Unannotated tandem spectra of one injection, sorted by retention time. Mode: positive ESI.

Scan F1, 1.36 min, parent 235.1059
peak_mz | 111.0533 | 131.9738 | 133.1008 | 151.0387 | 189.1628 | 207.0288 | 217.0118 | 217.1205 | 217.1580 | 235.1061
Intensity | 179 | 15 | 11 | 450 | 16 | 10 | 15 | 18 | 18 | 999

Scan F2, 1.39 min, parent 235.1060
peak_mz | 111.0532 | 131.9739 | 151.0386 | 179.1063 | 189.1275 | 189.1631 | 217.0128 | 217.1214 | 217.1586 | 235.1060
Intensity | 160 | 16 | 458 | 13 | 13 | 13 | 20 | 15 | 17 | 999

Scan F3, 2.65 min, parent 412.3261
peak_mz | 130.1586 | 145.1458 | 152.0252 | 206.2018 | 211.1576 | 230.0703 | 246.0420 | 248.0813 | 249.1402 | 326.2154
Intensity | 999 | 35 | 38 | 46 | 35 | 128 | 40 | 63 | 36 | 51

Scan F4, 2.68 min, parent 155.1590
peak_mz | 91.0538 | 92.0600 | 93.0664 | 121.0977 | 130.0095 | 139.0148 | 155.1587
Intensity | 167 | 304 | 14 | 779 | 45 | 11 | 999

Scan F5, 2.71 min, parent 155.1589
peak_mz | 91.0538 | 92.0600 | 93.0662 | 109.0644 | 121.0044 | 121.0977 | 130.0095 | 131.9740 | 139.0149 | 155.1587
Intensity | 163 | 270 | 14 | 11 | 9 | 741 | 67 | 14 | 25 | 999

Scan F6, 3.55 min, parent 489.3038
peak_mz | 489.3038
Intensity | 999

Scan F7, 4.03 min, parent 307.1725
peak_mz | 85.0837 | 105.0332 | 153.1101 | 185.1362 | 186.1395 | 275.1466 | 307.1729
Intensity | 15 | 14 | 16 | 999 | 68 | 13 | 776

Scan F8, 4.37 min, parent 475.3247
peak_mz | 361.2570 | 475.3243
Intensity | 5 | 999

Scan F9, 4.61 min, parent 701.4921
peak_mz | 701.3909 | 701.4913
Intensity | 109 | 999

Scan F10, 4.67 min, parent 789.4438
peak_mz | 789.4423 | 789.5653 | 789.6237
Intensity | 999 | 39 | 30

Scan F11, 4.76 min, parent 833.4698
peak_mz | 833.4688 | 833.6037 | 833.6661
Intensity | 999 | 32 | 33

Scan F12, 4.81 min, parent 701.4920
peak_mz | 701.4916
Intensity | 999

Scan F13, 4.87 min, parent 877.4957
peak_mz | 877.4947 | 877.6429 | 877.7065
Intensity | 999 | 32 | 34

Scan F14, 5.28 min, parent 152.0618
peak_mz | 103.0539 | 127.0541 | 145.0647 | 146.0677 | 150.0462 | 152.0619
Intensity | 7 | 6 | 13 | 7 | 11 | 999

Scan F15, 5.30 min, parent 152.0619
peak_mz | 145.0648 | 150.0466 | 152.0620
Intensity | 10 | 15 | 999

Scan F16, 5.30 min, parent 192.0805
peak_mz | 54.9258 | 145.0646 | 151.0537 | 155.0484 | 164.0784 | 169.0645 | 192.0806
Intensity | 6 | 8 | 6 | 9 | 10 | 369 | 999

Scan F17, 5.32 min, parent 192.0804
peak_mz | 169.0645 | 187.0430 | 192.0809
Intensity | 402 | 25 | 999

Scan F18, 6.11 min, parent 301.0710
peak_mz | 246.0285 | 258.0292 | 260.0439 | 264.0396 | 278.0553 | 279.0556 | 282.0500 | 287.0556 | 296.0660 | 301.0714
Intensity | 19 | 38 | 36 | 501 | 999 | 22 | 104 | 28 | 40 | 55

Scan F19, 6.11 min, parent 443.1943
peak_mz | 210.1488 | 228.1582 | 241.0730 | 259.0847 | 277.0952 | 277.1163 | 280.2257 | 282.1006 | 300.1104 | 301.1319
Intensity | 22 | 18 | 59 | 999 | 929 | 18 | 20 | 71 | 33 | 20

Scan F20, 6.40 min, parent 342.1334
peak_mz | 114.0907 | 210.1489 | 242.1071 | 301.0758 | 310.1073 | 319.1184
Intensity | 999 | 713 | 818 | 729 | 964 | 707

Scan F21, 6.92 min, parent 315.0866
peak_mz | 214.0392 | 260.0453 | 272.0441 | 274.0592 | 278.0552 | 292.0710 | 296.0656 | 301.0710 | 310.0818 | 315.0877
Intensity | 16 | 34 | 16 | 51 | 549 | 999 | 180 | 48 | 40 | 80

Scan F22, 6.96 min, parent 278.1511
peak_mz | 161.1324 | 179.1070 | 179.1434 | 182.0148 | 193.1226 | 215.1209 | 234.0115 | 258.0105 | 260.1682 | 275.9995
Intensity | 516 | 535 | 621 | 659 | 947 | 648 | 636 | 999 | 674 | 573

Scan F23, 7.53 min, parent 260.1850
peak_mz | 125.9587 | 187.8806 | 216.0564 | 220.0520 | 230.0699 | 240.0565 | 244.0518 | 248.0609 | 255.0209 | 257.0379
Intensity | 249 | 174 | 839 | 193 | 190 | 999 | 625 | 276 | 391 | 892

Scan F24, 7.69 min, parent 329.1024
peak_mz | 218.0343 | 274.0617 | 288.0755 | 292.0708 | 297.2071 | 306.0866 | 310.0813 | 315.0868 | 324.0975 | 329.1011
Intensity | 22 | 89 | 87 | 584 | 28 | 999 | 371 | 59 | 55 | 145

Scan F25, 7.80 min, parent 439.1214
peak_mz | 247.0904 | 261.1052 | 307.2472 | 328.0547 | 398.0930 | 414.0895 | 416.1052 | 434.1160 | 437.1071 | 439.1220
Intensity | 76 | 48 | 23 | 47 | 67 | 147 | 999 | 334 | 24 | 130

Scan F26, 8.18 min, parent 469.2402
peak_mz | 129.0543 | 135.1160 | 225.1095 | 226.1418 | 239.0878 | 427.2840 | 446.1141 | 451.3209 | 464.1264 | 469.2351
Intensity | 62 | 85 | 60 | 92 | 86 | 65 | 96 | 94 | 67 | 999

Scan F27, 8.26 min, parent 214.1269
peak_mz | 57.0704 | 71.0851 | 102.0003 | 214.1254
Intensity | 23 | 77 | 718 | 999

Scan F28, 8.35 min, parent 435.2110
peak_mz | 146.9814 | 155.0675 | 217.0228 | 235.0335 | 265.0798 | 332.1494 | 335.1222 | 375.2122 | 412.1099 | 430.1188
Intensity | 249 | 272 | 84 | 210 | 99 | 122 | 999 | 79 | 104 | 270

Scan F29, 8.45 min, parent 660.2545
peak_mz | 227.1273 | 228.1307 | 264.0399 | 282.0507 | 287.0554 | 302.0554 | 320.0664 | 416.1237 | 472.1502 | 490.1606
Intensity | 999 | 46 | 298 | 84 | 37 | 82 | 139 | 390 | 339 | 80

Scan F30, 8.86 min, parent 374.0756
peak_mz | 190.0035 | 232.0507 | 248.0442 | 326.1655 | 336.1493 | 338.1637 | 352.1429 | 354.1586 | 356.1725 | 372.1686
Intensity | 78 | 98 | 252 | 85 | 74 | 291 | 425 | 999 | 211 | 293

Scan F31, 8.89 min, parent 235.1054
peak_mz | 111.0534 | 151.0388 | 152.0421 | 235.1058
Intensity | 170 | 466 | 7 | 999

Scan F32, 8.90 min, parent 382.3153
peak_mz | 81.0385 | 100.1118 | 103.0752 | 109.1006 | 171.1373 | 181.0848 | 196.0654 | 210.1488 | 276.2329 | 306.2781
Intensity | 336 | 557 | 724 | 357 | 999 | 509 | 517 | 450 | 352 | 600

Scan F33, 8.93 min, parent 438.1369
peak_mz | 335.1700 | 336.1623 | 392.1053 | 397.1095 | 410.1164 | 415.1215 | 416.1228 | 433.1326 | 434.1315 | 438.1376
Intensity | 58 | 104 | 69 | 80 | 237 | 999 | 287 | 555 | 269 | 151

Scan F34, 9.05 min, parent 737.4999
peak_mz | 737.4994
Intensity | 999

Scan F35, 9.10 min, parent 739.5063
peak_mz | 208.0067 | 430.7772 | 433.0470 | 440.6718 | 497.8834 | 547.2112 | 583.1155 | 591.9897 | 622.4108 | 739.5063
Intensity | 6 | 6 | 6 | 7 | 7 | 8 | 6 | 6 | 6 | 999

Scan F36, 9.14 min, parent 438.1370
peak_mz | 205.0419 | 219.0594 | 275.1206 | 299.0147 | 354.0691 | 379.1710 | 392.1038 | 410.1160 | 415.1210 | 433.1321
Intensity | 73 | 61 | 109 | 61 | 74 | 259 | 160 | 999 | 209 | 289

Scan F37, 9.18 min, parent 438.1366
peak_mz | 205.0409 | 219.0578 | 275.1203 | 299.0139 | 354.0692 | 392.1050 | 410.1159 | 415.1212 | 433.1325 | 438.1385
Intensity | 71 | 64 | 80 | 53 | 69 | 185 | 999 | 263 | 234 | 54

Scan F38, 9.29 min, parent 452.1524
peak_mz | 233.0724 | 289.1355 | 305.9960 | 368.0846 | 406.1200 | 411.1242 | 424.1313 | 429.1364 | 447.1476 | 452.1529
Intensity | 73 | 92 | 47 | 58 | 154 | 93 | 862 | 999 | 949 | 234

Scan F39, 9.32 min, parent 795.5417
peak_mz | 795.5412
Intensity | 999

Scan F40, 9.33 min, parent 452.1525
peak_mz | 289.1357 | 368.0850 | 406.1202 | 424.1316 | 425.1328 | 429.1367 | 430.1378 | 447.1480 | 448.1468 | 452.1529
Intensity | 180 | 133 | 207 | 999 | 320 | 856 | 255 | 697 | 348 | 201

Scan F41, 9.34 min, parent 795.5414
peak_mz | 795.5411 | 795.6691 | 795.7236
Intensity | 999 | 31 | 31

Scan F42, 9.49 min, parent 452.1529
peak_mz | 233.0730 | 368.0862 | 406.1201 | 424.1313 | 425.1331 | 429.1374 | 430.1359 | 447.1476 | 448.1461 | 452.1508
Intensity | 95 | 82 | 129 | 999 | 104 | 570 | 79 | 593 | 157 | 154

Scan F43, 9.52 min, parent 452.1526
peak_mz | 233.0739 | 289.1360 | 406.1207 | 424.1317 | 425.1331 | 429.1369 | 430.1382 | 447.1482 | 448.1465 | 452.1534
Intensity | 88 | 105 | 218 | 999 | 251 | 452 | 133 | 322 | 155 | 106

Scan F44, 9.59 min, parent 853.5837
peak_mz | 853.5823 | 853.7862
Intensity | 999 | 31

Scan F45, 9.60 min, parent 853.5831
peak_mz | 853.5833
Intensity | 999

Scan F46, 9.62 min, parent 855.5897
peak_mz | 59.9924 | 106.9179 | 128.0655 | 220.2235 | 350.9952 | 351.2344 | 522.6243 | 588.9426 | 652.2026 | 855.5890
Intensity | 8 | 8 | 9 | 8 | 8 | 7 | 8 | 8 | 7 | 999

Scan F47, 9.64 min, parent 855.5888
peak_mz | 110.9889 | 112.1023 | 323.2840 | 335.2622 | 338.7035 | 377.9271 | 404.3015 | 763.2676 | 781.4307 | 855.5894
Intensity | 13 | 12 | 12 | 17 | 13 | 12 | 13 | 13 | 12 | 999

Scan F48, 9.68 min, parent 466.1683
peak_mz | 233.0729 | 247.0886 | 303.1490 | 382.0980 | 420.1327 | 425.1399 | 438.1462 | 443.1516 | 461.1638 | 466.1634
Intensity | 129 | 92 | 217 | 153 | 127 | 114 | 999 | 866 | 913 | 236

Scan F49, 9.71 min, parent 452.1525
peak_mz | 205.0411 | 227.2000 | 289.1357 | 358.0630 | 368.0856 | 382.0842 | 406.1204 | 424.1313 | 429.1364 | 447.1474
Intensity | 67 | 114 | 68 | 81 | 59 | 59 | 224 | 999 | 147 | 124

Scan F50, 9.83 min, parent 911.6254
peak_mz | 911.6246 | 911.7808 | 911.8495
Intensity | 999 | 34 | 36

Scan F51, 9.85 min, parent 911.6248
peak_mz | 911.6244 | 911.8494
Intensity | 999 | 30

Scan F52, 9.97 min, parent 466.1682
peak_mz | 261.1058 | 262.1182 | 303.1511 | 382.0993 | 420.1355 | 425.1399 | 438.1469 | 443.1522 | 461.1636 | 466.1686
Intensity | 81 | 44 | 103 | 62 | 119 | 106 | 738 | 906 | 999 | 248

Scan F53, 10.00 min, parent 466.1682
peak_mz | 261.1083 | 303.1514 | 355.0748 | 382.0996 | 420.1358 | 425.1398 | 438.1470 | 443.1521 | 461.1636 | 466.1710
Intensity | 96 | 87 | 47 | 80 | 131 | 126 | 782 | 759 | 999 | 206

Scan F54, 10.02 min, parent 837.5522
peak_mz | 64.8857 | 65.9308 | 81.0695 | 233.1534 | 242.3062 | 371.1592 | 378.1087 | 565.2926 | 789.6841 | 837.5563
Intensity | 62 | 56 | 63 | 62 | 58 | 100 | 56 | 57 | 57 | 999

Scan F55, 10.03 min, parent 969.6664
peak_mz | 152.0217 | 176.8054 | 302.8033 | 969.6651
Intensity | 8 | 5 | 5 | 999

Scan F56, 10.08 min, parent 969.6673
peak_mz | 161.9274 | 969.6657
Intensity | 11 | 999

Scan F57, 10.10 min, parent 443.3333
peak_mz | 142.9381 | 443.3329
Intensity | 16 | 999

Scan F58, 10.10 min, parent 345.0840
peak_mz | 95.0851 | 109.1003 | 120.9658 | 146.9288 | 147.1156 | 175.1115 | 298.7256 | 313.1777 | 327.2310 | 345.0858
Intensity | 16 | 18 | 14 | 17 | 22 | 18 | 15 | 15 | 33 | 999

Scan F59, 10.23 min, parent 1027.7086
peak_mz | 206.4795 | 1027.7075
Intensity | 12 | 999

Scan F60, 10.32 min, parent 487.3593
peak_mz | 487.2302 | 487.3604
Intensity | 143 | 999

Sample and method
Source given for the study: environmental samples
Acquired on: LTQ Orbitrap Elite
Run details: material: aerosol; latitude and longitude as deposited: 32.87 N, 117.25 W; setting: coastal air; method: LC-MS/MS positive mode, LTQ Orbitrap Elite
Dataset: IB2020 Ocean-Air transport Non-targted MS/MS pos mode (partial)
